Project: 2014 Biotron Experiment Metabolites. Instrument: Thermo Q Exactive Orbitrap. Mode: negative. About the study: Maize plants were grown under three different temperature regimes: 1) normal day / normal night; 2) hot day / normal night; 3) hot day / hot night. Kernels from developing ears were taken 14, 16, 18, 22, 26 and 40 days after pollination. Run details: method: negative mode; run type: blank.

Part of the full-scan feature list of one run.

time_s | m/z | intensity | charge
596 | 146.9610 | 1.6e5 | -
596 | 129.0194 | 2.4e4 | -
596 | 90.9851 | 1.7e4 | -
596 | 96.9597 | 1.9e5 | -
596 | 213.1131 | 1.5e4 | -
597 | 89.0240 | 1.5e5 | -
597 | 140.9861 | 6.2e4 | -
597 | 126.0196 | 1.9e4 | -
597 | 91.0220 | 1.6e4 | -
597 | 75.0080 | 6.8e4 | -
597 | 113.0241 | 3.5e4 | -
597 | 250.9759 | 1.9e4 | -
597 | 208.9839 | 1.7e4 | -
597 | 91.0258 | 3.5e4 | -
597 | 219.8928 | 2.0e4 | -
597 | 229.9971 | 1.9e4 | -
598 | 223.0951 | 6.4e4 | -
598 | 112.9596 | 2.4e4 | -
599 | 182.9774 | 3.7e4 | -
599 | 291.0820 | 2.2e4 | -
599 | 322.9042 | 1.7e4 | -
599 | 266.8471 | 1.5e4 | -
599 | 264.9343 | 2.0e4 | -
599 | 430.8606 | 1.6e4 | -
599 | 96.9597 | 1.8e5 | -
599 | 331.1394 | 2.5e4 | -
599 | 185.0817 | 1.7e4 | -
600 | 193.9069 | 1.5e4 | -
600 | 90.9938 | 4.4e4 | -
601 | 316.8741 | 1.8e4 | -
601 | 103.0398 | 1.6e4 | -
601 | 216.9281 | 1.6e4 | -
602 | 113.0110 | 2.2e4 | -
602 | 189.9313 | 2.1e4 | -
602 | 262.9758 | 2.1e4 | -
602 | 91.0213 | 1.6e4 | -
602 | 370.8858 | 1.8e4 | -
602 | 178.9774 | 1.7e4 | -
602 | 244.8973 | 1.6e4 | -
602 | 190.9913 | 2.6e4 | -
602 | 119.0249 | 1.7e4 | -
603 | 140.9861 | 7.2e4 | -
603 | 113.0117 | 1.9e4 | -
603 | 294.8847 | 1.5e4 | -
603 | 343.2120 | 2.5e4 | -
603 | 106.0408 | 2.1e4 | -
603 | 150.0016 | 2.0e4 | -
603 | 232.9346 | 1.8e4 | -
604 | 123.0087 | 1.9e4 | -
604 | 213.0555 | 2.3e4 | -
604 | 126.0309 | 1.8e4 | -
604 | 210.9833 | 1.5e4 | -
604 | 96.9597 | 1.9e5 | -
604 | 241.1082 | 4.9e4 | -
605 | 239.0923 | 3.4e4 | -
605 | 195.1024 | 3.3e4 | -
605 | 296.9813 | 1.8e4 | -
605 | 168.9891 | 1.5e4 | -
605 | 294.9532 | 3.2e4 | -
605 | 189.8889 | 2.6e4 | -
605 | 140.9861 | 6.6e4 | -
605 | 180.9888 | 2.6e4 | -
606 | 177.0401 | 1.7e4 | -
606 | 146.9610 | 1.7e5 | -
606 | 352.9190 | 1.7e4 | -
607 | 87.0082 | 1.9e5 | -
607 | 624.8675 | 1.6e4 | -
608 | 137.0243 | 9.8e4 | -
608 | 181.9762 | 8.2e4 | -
608 | 140.9861 | 6.5e4 | -
608 | 111.0311 | 1.6e4 | -
609 | 228.1601 | 1.7e5 | 1
609 | 173.1180 | 2.5e4 | -
609 | 174.9813 | 1.7e4 | -
609 | 134.0361 | 1.5e4 | -
609 | 347.2438 | 3.9e4 | 1
609 | 296.1472 | 2.2e4 | -
609 | 113.0109 | 1.9e4 | -
609 | 211.0973 | 1.5e4 | -
610 | 254.9165 | 3.9e4 | -
610 | 205.0116 | 1.9e4 | -
610 | 410.9994 | 1.6e4 | -
610 | 482.8761 | 1.5e4 | -
611 | 249.0226 | 2.9e4 | -
611 | 112.9607 | 1.8e4 | -
611 | 128.0101 | 6.6e4 | -
611 | 99.0083 | 3.3e4 | -
611 | 267.0868 | 2.4e4 | -
612 | 75.0080 | 7.0e4 | -
613 | 362.9690 | 2.8e4 | -
613 | 582.8804 | 2.6e4 | -
613 | 228.9024 | 1.7e4 | -
613 | 504.8651 | 1.5e4 | -
614 | 146.9610 | 1.5e5 | -
614 | 449.2755 | 2.3e4 | -
614 | 264.8812 | 1.9e4 | -
614 | 275.9182 | 1.5e4 | -
614 | 140.9861 | 6.9e4 | -
615 | 146.9610 | 1.4e5 | -
615 | 295.9853 | 4.3e4 | -
615 | 96.9597 | 2.0e5 | -
615 | 89.0240 | 1.4e5 | -
615 | 143.0349 | 1.9e4 | -
615 | 231.9890 | 2.6e4 | -
616 | 190.0509 | 1.8e4 | -
617 | 93.0075 | 1.2e5 | -
617 | 155.0714 | 4.6e4 | -
617 | 376.9023 | 1.5e4 | -
618 | 140.9861 | 7.1e4 | -
618 | 103.0398 | 1.9e4 | -
618 | 239.0922 | 7.9e4 | 1
618 | 240.9108 | 1.6e4 | -
618 | 114.0025 | 1.6e4 | -
619 | 556.8809 | 2.0e4 | -
619 | 94.9945 | 1.6e4 | -
620 | 225.1128 | 3.1e4 | -
620 | 111.0311 | 1.7e4 | -
620 | 207.1025 | 1.6e4 | -
621 | 138.8600 | 1.7e4 | -
621 | 191.9283 | 2.0e4 | -
621 | 174.9811 | 1.7e4 | -
621 | 347.2436 | 3.4e4 | -
621 | 181.0871 | 3.4e4 | -
622 | 89.0240 | 1.3e5 | -
622 | 170.9443 | 1.1e5 | -
622 | 140.9861 | 7.4e4 | -
622 | 129.0194 | 2.8e4 | -
622 | 159.1026 | 1.4e5 | 1
622 | 90.9852 | 1.7e4 | -
622 | 174.8870 | 1.7e4 | -
622 | 112.9605 | 2.1e4 | -
622 | 189.8889 | 1.8e4 | -
623 | 87.0082 | 1.9e5 | -
623 | 141.0306 | 2.5e4 | -
623 | 113.0117 | 1.6e4 | -
623 | 213.1131 | 5.0e4 | 1
623 | 208.9165 | 1.7e4 | -
623 | 140.9861 | 7.4e4 | -
624 | 227.0898 | 3.3e4 | -
624 | 89.0240 | 1.4e5 | -
624 | 78.9585 | 3.2e4 | -
624 | 264.0124 | 3.3e4 | -
624 | 193.0868 | 2.4e4 | -
625 | 96.9597 | 2.0e5 | -
625 | 352.9190 | 1.5e4 | -
625 | 113.0105 | 2.0e4 | -
625 | 261.0740 | 1.5e4 | -
626 | 85.0038 | 1.5e4 | -
626 | 142.9959 | 4.2e4 | -
627 | 193.0995 | 1.6e4 | -
627 | 148.9185 | 2.6e4 | -
627 | 91.0215 | 1.6e4 | -
627 | 318.8294 | 1.5e4 | -
628 | 129.0194 | 2.5e4 | -
628 | 191.9285 | 1.6e4 | -
628 | 396.8910 | 1.6e4 | -
629 | 96.9597 | 2.0e5 | -
629 | 260.9158 | 3.2e4 | -
629 | 343.2119 | 1.6e4 | -
629 | 370.8860 | 1.6e4 | -
629 | 112.9530 | 4.5e4 | -
629 | 129.0557 | 1.8e4 | -
629 | 167.0711 | 1.7e4 | -
629 | 379.0097 | 2.4e4 | -
630 | 138.0195 | 8.2e4 | -
630 | 140.9861 | 7.0e4 | -
630 | 186.9294 | 5.5e4 | -
630 | 372.2383 | 1.5e4 | -
630 | 98.9554 | 4.7e4 | -
630 | 112.9595 | 1.9e4 | -
631 | 201.1128 | 2.1e4 | -
631 | 112.9662 | 1.7e4 | -
631 | 218.0665 | 1.6e4 | -
632 | 285.1339 | 1.6e4 | -
632 | 211.0973 | 3.0e4 | -
633 | 96.9597 | 1.9e5 | -
633 | 305.0979 | 2.2e4 | -
633 | 140.9861 | 7.9e4 | -
633 | 237.1104 | 6.1e4 | 1
633 | 225.0615 | 1.6e4 | -
634 | 113.0165 | 4.1e4 | -
634 | 264.8812 | 1.6e4 | -
634 | 91.0212 | 1.5e4 | -
635 | 114.9339 | 5.0e4 | -
635 | 450.2781 | 2.2e4 | -
635 | 87.0082 | 1.8e5 | -
635 | 146.9610 | 1.7e5 | -
635 | 248.8867 | 2.1e4 | -
635 | 127.0398 | 1.9e4 | -
635 | 174.9814 | 1.7e4 | -
636 | 75.0080 | 6.4e4 | -
636 | 123.0087 | 2.0e4 | -
637 | 222.9152 | 1.8e4 | -
637 | 140.9861 | 8.0e4 | -
637 | 78.9585 | 2.8e4 | -
637 | 301.0717 | 4.6e4 | 1
637 | 157.0867 | 3.1e4 | -
637 | 173.0817 | 2.0e4 | -
637 | 144.9772 | 1.5e4 | -
638 | 465.2073 | 3.3e4 | -
